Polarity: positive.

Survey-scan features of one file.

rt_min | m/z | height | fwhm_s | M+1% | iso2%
5.50 | 154.998 | 1.7e4 | 9 | - | -
5.50 | 550.853 | 1.6e4 | 9 | - | -
5.50 | 1217.521 | 1.6e4 | 8 | - | -
5.50 | 405.455 | 1.5e4 | 8 | - | -
5.50 | 405.219 | 1.4e4 | 9 | - | -
5.50 | 405.465 | 1.4e4 | 11 | - | -
5.50 | 203.097 | 1.4e4 | 9 | - | -
5.50 | 562.345 | 1.3e4 | 15 | - | -
5.50 | 1101.557 | 1.2e4 | 9 | 65 | -
5.50 | 608.267 | 1.2e4 | 23 | - | -
5.50 | 154.002 | 1.0e4 | 11 | - | -
5.50 | 117.590 | 9.6e3 | 13 | - | -
5.50 | 308.977 | 9.2e3 | 13 | - | -
5.50 | 117.590 | 9.0e3 | 11 | - | -
5.50 | 1361.216 | 8.6e3 | 8 | - | -
5.78 | 311.001 | 5.1e4 | 10 | - | -
5.78 | 818.916 | 3.0e4 | 33 | - | -
5.78 | 540.612 | 2.7e4 | 8 | 53 | -
5.78 | 609.238 | 2.6e4 | 10 | 24 | -
5.78 | 1360.762 | 1.8e4 | 8 | 165 | -
5.78 | 405.196 | 1.4e4 | 8 | - | -
5.78 | 812.418 | 1.3e4 | 12 | - | -
5.78 | 405.209 | 1.2e4 | 6 | - | -
5.78 | 570.826 | 1.0e4 | 17 | - | -
5.78 | 269.948 | 9.8e3 | 8 | - | -
5.78 | 609.229 | 8.7e3 | 10 | - | -
5.78 | 405.201 | 8.7e3 | 8 | - | -
5.78 | 154.001 | 8.7e3 | 10 | - | -
5.95 | 267.951 | 2.5e4 | 27 | - | -
5.95 | 1101.617 | 1.5e4 | 10 | - | -
6.00 | 609.269 | 4.9e4 | 25 | - | -
6.00 | 811.401 | 2.2e4 | 13 | - | -
6.00 | 1495.813 | 1.2e4 | 11 | - | -
6.00 | 223.482 | 9.6e3 | 10 | - | -
6.12 | 265.954 | 2.5e4 | 7 | - | -
6.15 | 304.642 | 4.9e4 | 13 | - | -
6.15 | 610.275 | 4.6e4 | 21 | - | -
6.15 | 380.031 | 2.6e4 | 21 | - | -
6.18 | 609.222 | 9.0e3 | 9 | - | -
6.22 | 540.611 | 1.3e4 | 16 | - | -
